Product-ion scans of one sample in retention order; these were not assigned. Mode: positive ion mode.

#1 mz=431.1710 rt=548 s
# s (40-100%)
319.078
# m (10-40%)
320.091 369.212 171.071 372.204 371.204 257.073 257.083 171.059 207.073

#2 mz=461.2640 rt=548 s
# s (40-100%)
257.048 233.053 289.195 107.095 303.164 392.155 379.264 271.722 381.094 450.411

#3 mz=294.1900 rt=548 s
# s (40-100%)
93.074 280.210 194.104 158.102 129.069 207.128 161.090 217.056 223.129
# m (10-40%)
96.094

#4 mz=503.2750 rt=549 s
# s (40-100%)
278.178
# m (10-40%)
323.186 279.185
# w (0-10%)
366.227 103.075 103.043 503.267 379.217 259.169 377.157

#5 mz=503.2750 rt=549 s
# s (40-100%)
278.177
# m (10-40%)
278.188 366.232 103.046 279.177
# w (0-10%)
395.267 468.283 322.203 103.073 441.293

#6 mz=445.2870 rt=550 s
# s (40-100%)
323.198 317.136 405.196 337.214 400.251 296.084 278.216
# m (10-40%)
284.180 266.187 427.277

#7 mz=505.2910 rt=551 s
# s (40-100%)
424.152
# m (10-40%)
202.087 406.224 266.117 260.147 477.363 198.189 487.195 358.113 85.041

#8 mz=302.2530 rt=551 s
# s (40-100%)
286.190 261.740 203.172 247.131 131.085 136.990 262.214 215.181
# m (10-40%)
165.036 185.107

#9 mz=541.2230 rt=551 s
# s (40-100%)
226.062
# m (10-40%)
154.041 301.080 354.150 501.281 161.106 227.065
# w (0-10%)
112.113 521.377 498.360

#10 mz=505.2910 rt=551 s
# s (40-100%)
442.164 460.310 299.106 439.185 424.139 434.324 460.323 490.815 210.197 315.134

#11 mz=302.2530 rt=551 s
# s (40-100%)
261.242 196.131 215.196 150.127 284.298 273.158 285.139 175.136 253.196 161.051

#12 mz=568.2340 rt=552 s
# s (40-100%)
274.157 487.272 229.062 351.323 374.158 428.265 169.104 211.130 325.228 528.133

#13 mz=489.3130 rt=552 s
# s (40-100%)
236.177 367.101 365.089 422.046 408.130 106.031 219.225 366.107 333.142 203.035

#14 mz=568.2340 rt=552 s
# s (40-100%)
486.242 551.338 463.260 167.142 216.049 117.090
# m (10-40%)
487.044 299.896 523.392 405.812

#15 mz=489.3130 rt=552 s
# s (40-100%)
489.311 408.153 343.311 367.127 115.078
# m (10-40%)
316.207 389.148 408.129 365.140 137.066

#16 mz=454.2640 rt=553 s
# s (40-100%)
313.276
# m (10-40%)
314.279 314.291 331.164
# w (0-10%)
189.169 314.271 229.129 323.182 193.121 187.146

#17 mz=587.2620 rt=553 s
# s (40-100%)
135.081
# m (10-40%)
453.215 136.086
# w (0-10%)
493.246 454.216 107.053 438.192 345.149 435.126 487.220

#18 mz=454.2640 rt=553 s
# s (40-100%)
313.285 313.271
# m (10-40%)
215.059 240.241 155.011 131.093 189.161 109.104 145.105 215.146

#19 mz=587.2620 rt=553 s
# s (40-100%)
135.082 453.214
# m (10-40%)
493.241 454.216 136.085
# w (0-10%)
319.141 453.183 553.122 302.127 321.212

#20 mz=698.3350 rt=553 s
# s (40-100%)
135.080
# m (10-40%)
136.086
# w (0-10%)
588.295 136.079 617.122 107.042 587.274 608.769 649.183 107.049

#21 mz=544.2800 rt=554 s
# s (40-100%)
363.189 363.176 380.076 526.430 544.286
# m (10-40%)
383.240 392.178 285.107 516.219 381.223

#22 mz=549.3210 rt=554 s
# s (40-100%)
241.128 532.237 509.292 531.391 369.264 476.800 268.135 482.424 489.333 283.228

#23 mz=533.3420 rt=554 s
# s (40-100%)
372.268 517.246 292.231 511.978 515.445 413.137 473.356 492.195 327.127 254.137

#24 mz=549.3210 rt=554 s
# s (40-100%)
549.320
# m (10-40%)
521.276 397.200 508.271 521.304 471.271 469.353 366.314 185.092 256.126

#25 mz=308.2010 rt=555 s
# s (40-100%)
291.115 249.133 234.110 192.104 238.187
# m (10-40%)
223.133 137.057 251.167 137.103 265.177

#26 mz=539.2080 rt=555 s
# s (40-100%)
155.098 522.373 499.330 277.187 493.339 484.274 131.037 162.126 260.196 64.980

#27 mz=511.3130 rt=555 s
# s (40-100%)
511.313 298.152 195.124 471.280 322.319
# m (10-40%)
309.124 260.081 494.395 429.210 149.103

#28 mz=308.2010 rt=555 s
# s (40-100%)
292.222 98.982 281.142 267.097 193.095 250.168 93.071 221.110 222.113 277.119

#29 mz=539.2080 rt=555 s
# s (40-100%)
139.020 292.208 435.304 345.272 110.038 520.291
# m (10-40%)
89.063 270.093 275.123 154.087

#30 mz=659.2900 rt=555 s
# s (40-100%)
357.151
# m (10-40%)
300.217 358.150 258.157 577.345 643.474 578.282 433.238 603.176
# w (0-10%)
436.241

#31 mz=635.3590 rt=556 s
# s (40-100%)
278.178
# m (10-40%)
322.200 235.114
# w (0-10%)
538.293 279.171 457.502 127.042 366.230 516.324 103.039

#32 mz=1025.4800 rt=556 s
# s (40-100%)
1025.465
# m (10-40%)
691.312
# w (0-10%)
1008.251 692.288 357.149 1014.545 1008.395 740.258 700.998 984.802

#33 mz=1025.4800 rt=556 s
# s (40-100%)
1025.466
# m (10-40%)
691.321
# w (0-10%)
691.290 538.161 691.412 692.297 692.331 920.090 644.343 656.989

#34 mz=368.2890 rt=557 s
# s (40-100%)
282.193 200.148 264.024 272.188
# m (10-40%)
309.213 105.034 147.082 239.166 327.218 111.105

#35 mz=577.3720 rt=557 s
# s (40-100%)
560.469 538.225 440.317 341.234 98.101 149.024 95.090 453.314 455.086 517.696

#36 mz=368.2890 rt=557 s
# s (40-100%)
100.085 200.151
# m (10-40%)
109.110 245.157 153.058 160.112 194.189 211.101 194.177 211.072

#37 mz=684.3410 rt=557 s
# s (40-100%)
371.244 644.313 357.139 667.383 457.097 634.509 462.433 213.160 643.298 440.259

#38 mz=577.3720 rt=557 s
# s (40-100%)
577.367 325.086 489.259 360.161
# m (10-40%)
536.252 496.220 519.322 538.300 449.305 133.103

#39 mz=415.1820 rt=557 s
# s (40-100%)
283.260
# m (10-40%)
283.277 282.280
# w (0-10%)
333.248 333.159 253.207 357.154 199.126 295.112 374.175

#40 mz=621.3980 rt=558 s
# s (40-100%)
157.107 520.410 327.684 147.049 494.128 611.989 369.268 580.300 603.244 300.175

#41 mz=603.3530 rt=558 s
# s (40-100%)
417.193 481.242 435.242 449.215 463.239 221.140 389.190 332.832 436.150
# m (10-40%)
500.373

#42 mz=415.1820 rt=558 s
# s (40-100%)
283.266
# m (10-40%)
333.160 357.155
# w (0-10%)
334.164 343.160 297.284 375.221 283.243 334.293 253.202

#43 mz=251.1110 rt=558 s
# s (40-100%)
195.119 181.096 223.106 222.124 187.155 183.040 170.045 180.098 222.114 207.120

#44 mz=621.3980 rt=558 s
# s (40-100%)
357.145 549.272 385.149 581.301 594.201 603.321 423.165 289.197 500.247 396.192

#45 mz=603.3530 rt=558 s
# s (40-100%)
449.214 345.145 389.193 463.235 417.189 563.273 564.318 521.272 563.389 376.318

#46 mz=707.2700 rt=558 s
# s (40-100%)
707.276 373.125 667.320
# m (10-40%)
702.337 631.397 581.119 627.266 374.119 375.136 310.248

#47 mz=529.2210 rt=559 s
# s (40-100%)
333.148 112.023 446.723 488.288 389.227 299.157 327.660 293.188 319.268 365.135

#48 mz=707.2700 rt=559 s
# s (40-100%)
373.125 707.277
# m (10-40%)
649.340
# w (0-10%)
103.038 372.135 667.301 357.165 685.352 690.436 217.111

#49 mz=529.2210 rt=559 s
# s (40-100%)
383.232 365.155 293.195 319.143 417.151 448.325
# m (10-40%)
147.125 261.129 410.235 427.262

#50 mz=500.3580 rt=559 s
# s (40-100%)
482.385 464.378
# m (10-40%)
208.135 483.384 126.054 419.117 465.374 210.085
# w (0-10%)
244.161 327.150

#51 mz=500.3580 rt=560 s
# s (40-100%)
482.386 464.376
# m (10-40%)
126.056 208.136 483.394 209.136
# w (0-10%)
210.096 465.371 419.121 110.037

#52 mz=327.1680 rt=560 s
# s (40-100%)
235.176 104.072 258.078 88.985 161.055 242.085 196.109 216.234 293.179 299.156

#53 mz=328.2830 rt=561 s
# s (40-100%)
104.071 286.166 213.082 187.233 195.119 131.097 161.125 105.072 104.064
# m (10-40%)
133.038

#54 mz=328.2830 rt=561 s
# s (40-100%)
104.071 105.071 312.110 205.139
# m (10-40%)
214.188 251.148 133.066 156.105 230.135 198.053

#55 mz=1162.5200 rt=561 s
# s (40-100%)
1162.512
# w (0-10%)
798.308 281.112 1144.542 830.901 1154.052 1114.993 500.010 691.313 504.226

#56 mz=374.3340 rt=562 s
# s (40-100%)
326.346 151.119 257.148
# m (10-40%)
374.332 327.360 357.161 188.150 333.231 160.096 292.189

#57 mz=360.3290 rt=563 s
# s (40-100%)
119.088 251.144
# m (10-40%)
240.271 119.081 195.116 279.136
# w (0-10%)
223.115 117.075 233.131 120.090

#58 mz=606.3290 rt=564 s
# s (40-100%)
451.231 391.215 419.197
# m (10-40%)
419.218 423.248 391.201 434.220 359.191 392.218 507.390

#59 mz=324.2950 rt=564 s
# s (40-100%)
95.090 292.127 283.221 108.093 260.163 201.811 71.087 135.119 215.151 306.228

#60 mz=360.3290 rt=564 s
# s (40-100%)
119.086 251.144
# m (10-40%)
223.117 195.122 240.274 120.088
# w (0-10%)
117.079 240.263 244.214 240.285

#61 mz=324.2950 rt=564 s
# s (40-100%)
284.215 250.136 308.168 149.088 253.089 96.092 267.006 294.161 161.133 265.086

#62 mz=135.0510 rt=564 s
# s (40-100%)
107.050 77.040
# m (10-40%)
91.054
# w (0-10%)
119.049 79.061 105.071 115.050 95.045 91.062 108.045

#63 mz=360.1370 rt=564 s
# s (40-100%)
251.143
# m (10-40%)
119.083 119.090 240.283 195.119 223.121
# w (0-10%)
251.247 319.229 233.130 131.089

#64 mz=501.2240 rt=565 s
# s (40-100%)
210.089
# m (10-40%)
280.346 123.040 110.035 460.176 342.999 315.157 210.076 484.417 210.101

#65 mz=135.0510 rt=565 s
# s (40-100%)
107.050 77.039
# m (10-40%)
107.059 119.052
# w (0-10%)
79.054 95.050 115.055 79.048 94.049 116.060

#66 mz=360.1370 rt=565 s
# s (40-100%)
251.141
# m (10-40%)
223.112 251.151 195.115 279.138 119.085 223.144 269.159 238.041 119.091

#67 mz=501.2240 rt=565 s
# s (40-100%)
210.086
# m (10-40%)
110.031 211.098 123.039 285.156 209.073 315.174 419.137 211.083 303.276

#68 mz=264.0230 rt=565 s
# s (40-100%)
249.063
# m (10-40%)
235.138 222.134 222.124 250.078 207.104 250.066 231.104 109.103 250.149

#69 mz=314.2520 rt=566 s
# s (40-100%)
125.097 160.119 161.137 171.113 257.102 201.155 132.090 91.060 109.106 186.876

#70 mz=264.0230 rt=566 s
# s (40-100%)
249.059 235.135
# m (10-40%)
207.102 208.177 248.144 234.129 249.073 249.155 235.147 231.105

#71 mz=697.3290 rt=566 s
# s (40-100%)
210.083 210.096 411.195 409.187
# m (10-40%)
135.083 361.176 211.090 410.191 548.269 223.105

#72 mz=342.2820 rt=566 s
# s (40-100%)
105.035 302.090 174.132 152.071 176.012 301.074 301.238
# m (10-40%)
159.085 163.077 145.028

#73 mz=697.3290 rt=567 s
# s (40-100%)
210.093 210.081 423.261
# m (10-40%)
309.137 587.285 597.275 361.193 411.191 652.368 133.086

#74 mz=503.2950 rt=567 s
# s (40-100%)
263.246 463.274 460.242 289.172 445.340 131.086 136.825 403.043 471.232 250.802

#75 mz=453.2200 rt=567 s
# s (40-100%)
138.066 237.110
# m (10-40%)
239.124 240.135 238.117
# w (0-10%)
371.165 239.134 353.197 238.129 123.042

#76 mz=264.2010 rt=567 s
# s (40-100%)
235.143 121.103 221.113 207.028 222.126 109.100 107.085
# m (10-40%)
91.060 236.132 208.108

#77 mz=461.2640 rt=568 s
# s (40-100%)
421.272 170.055 281.185 393.144 141.062 401.281 255.250 288.196 293.056 338.162

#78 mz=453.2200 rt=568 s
# s (40-100%)
138.066 239.124
# m (10-40%)
237.111 238.119 371.166
# w (0-10%)
139.064 123.045 372.159 372.175

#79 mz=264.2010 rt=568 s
# s (40-100%)
208.114 234.130 121.104 222.125 235.142 249.154 236.149
# m (10-40%)
220.110 235.198 91.060

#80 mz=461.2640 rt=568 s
# s (40-100%)
379.180 421.185 309.115 380.298 444.230 249.015 420.250 338.150 383.204 358.133

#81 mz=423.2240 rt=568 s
# s (40-100%)
394.211
# m (10-40%)
89.059 216.111 367.188 338.150 133.089 395.211 291.101
# w (0-10%)
229.118 341.163

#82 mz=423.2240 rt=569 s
# s (40-100%)
394.214 89.059
# m (10-40%)
338.149 394.238 117.092 366.188 395.213 217.206 342.177 114.059

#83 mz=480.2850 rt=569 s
# s (40-100%)
339.290
# m (10-40%)
340.294
# w (0-10%)
265.257 463.286 352.126 353.138 270.253 352.139 207.101 109.103

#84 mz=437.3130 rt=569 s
# s (40-100%)
357.151
# m (10-40%)
437.308 201.166
# w (0-10%)
203.178 189.165 357.272 219.181 391.342 213.176 243.223

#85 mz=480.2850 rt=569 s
# s (40-100%)
339.291
# m (10-40%)
340.292 352.132
# w (0-10%)
161.073 155.014 319.290 440.262 356.223 138.145 161.121

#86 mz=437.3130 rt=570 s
# s (40-100%)
357.149
# m (10-40%)
121.103 175.156 213.171 95.086 147.118 203.179 227.180
# w (0-10%)
205.158 175.144

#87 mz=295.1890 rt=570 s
# s (40-100%)
149.145 93.069 151.154 217.044 131.090 171.054 226.093 79.055 151.106 77.011

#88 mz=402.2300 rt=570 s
# s (40-100%)
267.264 257.150 361.162 305.161
# m (10-40%)
165.130 136.085 83.092 192.121 231.051 324.220

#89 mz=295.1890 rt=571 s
# s (40-100%)
95.001 123.118 95.095 107.084 245.224 105.071 217.035 81.075 79.057 201.049

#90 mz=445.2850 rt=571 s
# s (40-100%)
277.151 291.163 363.200 189.128 295.185 276.716 364.221 257.874
# m (10-40%)
299.159 420.111

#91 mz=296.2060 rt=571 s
# s (40-100%)
296.203 95.087
# m (10-40%)
110.109 81.068 123.089 109.099 93.062 119.088 247.248 117.071

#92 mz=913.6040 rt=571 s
# s (40-100%)
913.609
# w (0-10%)
868.275 399.147 780.161 719.106 172.074 393.091 460.037 794.888 898.848

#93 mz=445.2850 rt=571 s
# s (40-100%)
263.161 296.335 263.181 249.138 427.293 83.095 361.048 270.102 368.263 241.096

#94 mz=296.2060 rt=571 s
# s (40-100%)
278.193 265.112 123.118 279.244 171.107 107.089 95.091 95.086 209.132 119.089

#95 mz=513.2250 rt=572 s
# s (40-100%)
351.130 278.972 412.182 399.196 321.136
# m (10-40%)
357.198 249.155 472.306 231.991 473.218

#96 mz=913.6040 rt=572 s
# s (40-100%)
913.606
# w (0-10%)
272.194 461.310 601.317 873.280 566.254 827.318 752.569 890.426 832.971

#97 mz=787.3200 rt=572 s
# s (40-100%)
135.081
# m (10-40%)
693.302 694.299 693.276
# w (0-10%)
694.280 361.188 361.176 787.319 334.117 389.221

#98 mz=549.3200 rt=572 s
# s (40-100%)
369.918 87.049 413.158 471.395 475.319 518.308 279.111 367.187 383.297 509.313

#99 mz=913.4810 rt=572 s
# s (40-100%)
913.484
# w (0-10%)
492.955 791.934 790.873 854.505 135.088 601.074 767.062 890.122 907.542

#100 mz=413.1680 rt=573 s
# s (40-100%)
293.198 373.116 360.207 284.183 297.039
# m (10-40%)
100.112 372.993 345.243 183.023 145.062

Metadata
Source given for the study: cover crops
Preparation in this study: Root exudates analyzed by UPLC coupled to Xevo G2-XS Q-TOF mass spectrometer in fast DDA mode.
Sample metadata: material: root exudate
Data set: CoverCrop RootExudates LCMS/MS DDA
Keywords: cover crops
